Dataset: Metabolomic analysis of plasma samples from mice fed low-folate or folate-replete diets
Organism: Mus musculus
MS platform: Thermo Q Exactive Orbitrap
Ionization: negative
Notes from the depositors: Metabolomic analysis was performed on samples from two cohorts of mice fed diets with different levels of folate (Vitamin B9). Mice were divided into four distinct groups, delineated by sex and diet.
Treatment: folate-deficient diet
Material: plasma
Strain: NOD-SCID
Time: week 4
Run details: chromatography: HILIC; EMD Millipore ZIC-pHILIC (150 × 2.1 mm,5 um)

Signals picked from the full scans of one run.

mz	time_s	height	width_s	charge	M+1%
280.891	742	2.1e4	6	-	-
74.025	742	2.1e4	82	-	-
211.135	742	1.9e4	30	-	-
374.900	743	8.7e4	12	-	-
217.948	743	5.1e4	13	-	-
380.823	743	4.0e4	11	-	-
214.918	743	3.8e4	7	-	-
434.867	743	3.5e4	9	-	-
259.840	743	2.5e4	7	-	-
236.174	743	2.4e4	41	-	-
316.870	743	2.3e4	12	-	-
380.811	743	2.0e4	7	-	-
362.856	743	1.9e4	6	-	-
300.866	743	1.9e4	8	-	-
71.014	743	1.8e4	17	-	-
288.988	745	9.9e4	6	-	-
286.004	745	5.9e4	17	-	-
240.888	745	3.8e4	11	-	-
312.933	745	3.2e4	5	-	-
300.894	745	2.8e4	15	-	-
360.861	745	2.8e4	14	-	-
127.015	745	1.9e4	23	-	-
191.011	746	2.1e5	8	-	-
196.867	746	1.1e5	223	-	-
295.994	746	8.4e4	14	-	-
274.897	746	6.1e4	8	-	-
78.959	746	5.1e4	9	-	-
174.909	746	4.8e4	15	-	-
192.911	746	4.4e4	15	-	-
136.041	746	4.0e4	13	-	-
432.939	746	3.2e4	5	-	-
214.931	746	2.8e4	17	-	-
402.806	746	2.8e4	6	-	-
449.980	746	2.3e4	13	-	-
125.061	746	2.3e4	120	-	-
137.061	746	2.2e4	11	-	-
330.031	746	2.1e4	15	-	-
295.926	746	2.0e4	12	-	-
187.867	746	2.0e4	41	-	-
449.952	747	9.8e4	5	-	-
224.907	747	8.4e4	18	-	-
310.970	747	6.7e4	8	-	-
238.901	747	6.1e4	6	-	-
189.041	747	4.7e4	17	-	-
154.999	747	3.7e4	9	-	-
374.856	747	3.3e4	21	-	-
200.174	747	2.4e4	38	-	-
252.886	747	2.3e4	17	3	77
264.899	747	2.2e4	7	-	-
100.004	747	2.1e4	24	-	-
147.030	748	1.5e5	18	-	-
332.951	748	3.4e4	8	-	-
307.986	748	3.1e4	12	-	-
400.853	748	2.9e4	6	-	-
199.954	748	2.6e4	60	-	-
274.868	748	2.3e4	6	-	-
126.056	748	2.1e4	108	-	-
336.899	749	2.2e5	65	-	-
213.002	749	1.1e5	12	-	-
406.903	749	1.1e5	65	1	26
252.982	749	6.4e4	11	-	-
78.959	749	5.3e4	5	-	-
484.880	749	4.4e4	32	-	-
502.930	749	2.6e4	7	-	-
122.073	749	2.4e4	102	-	-
440.873	749	2.2e4	57	-	-
169.012	749	2.1e4	9	-	-
380.906	749	2.1e4	70	-	-
234.984	751	1.1e5	9	-	-
191.089	751	6.4e4	9	-	-
126.989	751	4.3e4	12	-	-
217.017	751	3.2e4	9	-	-
191.004	751	2.7e4	11	-	-
332.961	751	2.6e4	8	-	-
228.976	751	2.1e4	13	-	-
227.129	751	1.8e4	8	-	-
212.990	752	9.9e4	13	-	-
174.947	752	9.2e4	49	-	-
234.914	752	4.0e4	37	-	-
246.978	752	2.7e4	8	-	-
230.987	752	2.1e4	7	-	-
191.056	752	2.1e4	40	-	-
175.025	753	1.7e5	13	-	-
189.125	753	1.0e5	14	-	-
474.843	753	3.6e4	32	-	-
414.877	753	3.5e4	24	-	-
308.058	753	3.4e4	11	-	-
224.916	753	3.2e4	64	-	-
252.925	753	2.9e4	25	-	-
360.870	753	2.1e4	10	-	-
139.040	753	1.9e4	26	-	-
191.038	753	1.8e4	9	-	-
152.072	753	1.8e4	26	-	-
205.036	754	6.8e4	8	-	-
82.961	754	1.8e4	17	-	-
145.124	754	1.8e4	92	-	-
157.015	755	4.9e4	8	-	-
158.944	755	2.9e4	54	-	-
229.072	755	2.3e4	42	-	-
259.921	756	5.0e4	276	-	-
285.155	758	3.6e4	16	-	-
116.036	758	2.6e4	119	-	-
325.185	758	2.5e4	35	-	-
236.922	758	2.2e4	62	-	-
274.880	758	2.2e4	42	-	-
335.903	759	5.7e4	65	-	-
272.884	759	3.3e4	47	-	-
239.017	759	2.8e4	36	-	-
195.906	759	2.5e4	35	-	-
342.171	759	2.0e4	19	-	-
208.935	760	1.3e5	34	-	-
234.922	760	9.2e4	39	-	-
305.049	760	9.0e4	14	-	-
257.925	760	6.7e4	73	-	-
294.889	760	5.4e4	40	-	-
396.866	760	5.2e4	43	1	35
467.142	760	4.9e4	30	-	-
170.083	760	3.2e4	51	-	-
150.939	760	2.8e4	63	-	-
216.982	760	2.7e4	13	-	-
343.065	760	2.4e4	31	-	-
371.869	760	2.2e4	34	-	-
293.892	761	7.9e4	39	-	-
174.963	761	5.4e4	42	-	-
136.992	761	3.2e4	35	-	-
116.929	762	6.7e4	46	-	-
313.932	762	4.3e4	36	-	-
256.896	762	2.0e4	59	-	-
194.906	764	1.5e5	38	-	-
171.075	764	2.7e4	16	-	-
136.937	764	2.5e4	42	-	-
279.164	764	2.1e4	23	-	-
286.913	765	6.4e4	31	-	-
310.903	766	2.0e5	40	-	-
233.925	766	1.4e5	41	-	-
227.093	766	2.7e4	42	-	-
311.169	766	1.9e4	42	-	-
461.161	766	1.8e4	42	-	-
430.837	766	1.8e4	18	-	-
155.947	767	1.6e5	45	-	-
329.125	767	2.3e4	43	-	-
337.899	768	4.9e4	59	-	-
458.841	768	2.5e4	61	-	-
224.093	768	2.2e4	51	-	-
125.900	770	1.6e5	48	-	-
210.932	770	5.5e4	34	-	-
156.952	770	3.5e4	48	-	-
154.999	770	2.5e4	11	-	-
176.942	770	1.8e4	63	-	-
78.959	771	4.5e4	16	-	-
411.091	771	4.5e4	36	-	-
288.910	771	3.2e4	31	-	-
310.879	771	3.0e4	58	-	-
312.900	771	2.9e4	40	-	-
258.904	771	2.3e4	36	-	-
370.870	772	8.8e4	34	-	-
235.954	772	3.4e4	35	-	-
310.130	772	2.8e4	54	-	-
175.062	772	2.2e4	48	-	-
107.050	772	1.9e4	77	-	-
184.062	773	2.3e4	43	-	-
159.114	775	2.9e4	16	-	-
140.966	776	4.8e4	64	-	-
360.889	776	2.5e4	68	-	-
264.952	776	1.8e4	61	-	-
298.914	777	1.2e5	302	-	-
311.902	777	4.7e4	39	-	-
269.104	777	2.3e4	34	-	-
280.237	777	2.2e4	46	-	-
436.829	777	2.0e4	56	-	-
377.984	777	2.0e4	53	-	-
281.903	777	1.9e4	51	-	-
154.063	778	3.2e4	47	-	-
189.077	778	2.0e4	58	-	-
194.940	779	1.4e5	65	-	-
228.932	779	1.4e5	64	-	-
134.973	779	1.1e5	65	-	-
156.955	779	7.3e4	59	-	-
386.183	779	2.5e4	80	-	-
200.174	779	2.0e4	28	-	-
275.936	781	3.0e4	262	-	-
338.896	781	3.0e4	67	-	-
154.966	781	2.6e4	15	-	-
94.984	781	2.5e4	29	-	-
436.859	781	2.5e4	65	-	-
312.915	781	1.9e4	33	-	-
277.932	782	2.5e4	63	-	-
276.932	783	1.1e5	268	-	-
246.930	783	4.2e4	59	-	-
78.959	784	4.6e4	7	-	-
262.908	784	3.8e4	62	-	-
187.098	784	2.6e4	60	-	-
243.088	784	1.9e4	46	-	-
327.986	784	1.8e4	33	-	-
398.874	785	4.1e4	59	-	-
299.914	785	2.8e4	62	-	-
216.923	785	2.2e4	46	-	-
328.879	785	1.8e4	47	-	-
297.918	787	3.6e4	64	-	-
294.905	788	3.2e4	52	-	-
